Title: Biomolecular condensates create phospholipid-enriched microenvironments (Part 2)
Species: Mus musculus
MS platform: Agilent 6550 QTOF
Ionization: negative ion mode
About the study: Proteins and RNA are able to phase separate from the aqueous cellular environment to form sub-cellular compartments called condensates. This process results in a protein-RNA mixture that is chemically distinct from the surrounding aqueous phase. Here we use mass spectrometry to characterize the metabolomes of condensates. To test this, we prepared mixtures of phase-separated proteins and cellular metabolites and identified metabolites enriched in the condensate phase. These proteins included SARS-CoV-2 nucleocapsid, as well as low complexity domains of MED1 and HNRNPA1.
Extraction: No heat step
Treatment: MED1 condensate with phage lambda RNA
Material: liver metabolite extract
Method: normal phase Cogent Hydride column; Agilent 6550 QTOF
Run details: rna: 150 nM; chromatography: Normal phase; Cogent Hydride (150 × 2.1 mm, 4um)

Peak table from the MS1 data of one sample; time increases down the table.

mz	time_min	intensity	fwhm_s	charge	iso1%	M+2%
737.023	0.97	1.5e4	45	-	-	-
701.022	0.97	1.5e4	46	-	-	-
579.015	0.97	1.5e4	46	-	-	-
162.940	0.97	1.5e4	6	-	-	-
585.015	0.97	1.5e4	19	-	-	-
667.020	0.97	1.4e4	47	-	-	-
709.026	0.97	1.4e4	45	-	-	-
731.022	0.97	1.4e4	47	-	-	-
208.985	0.97	1.3e4	8	-	-	-
831.028	0.97	1.3e4	35	-	-	-
614.025	0.97	1.2e4	7	-	-	-
283.112	0.99	4.0e4	6	-	-	-
159.920	0.99	2.9e4	9	-	-	-
268.992	0.99	2.7e4	11	-	-	-
467.005	0.99	2.6e4	11	-	-	-
441.003	0.99	2.5e4	48	-	-	-
549.012	0.99	2.4e4	47	-	-	-
435.001	0.99	2.4e4	6	-	-	-
458.998	0.99	2.3e4	48	-	-	-
523.009	0.99	2.3e4	47	-	-	-
517.005	0.99	2.3e4	5	-	-	-
499.011	0.99	2.2e4	46	-	-	-
423.008	0.99	2.2e4	46	-	-	-
485.000	0.99	2.2e4	6	-	-	-
531.013	0.99	2.2e4	46	-	-	-
113.989	0.99	2.2e4	5	-	-	-
581.015	0.99	2.2e4	45	-	-	-
473.008	0.99	2.1e4	47	-	-	-
402.998	0.99	2.1e4	5	-	-	-
505.011	0.99	2.0e4	46	-	-	-
563.017	0.99	2.0e4	46	-	-	-
567.010	0.99	2.0e4	46	-	-	-
599.014	0.99	2.0e4	46	-	-	-
631.017	0.99	2.0e4	47	1	66	73
304.995	0.99	1.9e4	4	-	-	-
555.013	0.99	1.9e4	47	-	-	-
619.018	0.99	1.8e4	46	-	-	-
613.018	0.99	1.8e4	45	-	-	-
479.011	0.99	1.8e4	43	-	-	-
587.015	0.99	1.8e4	47	-	-	-
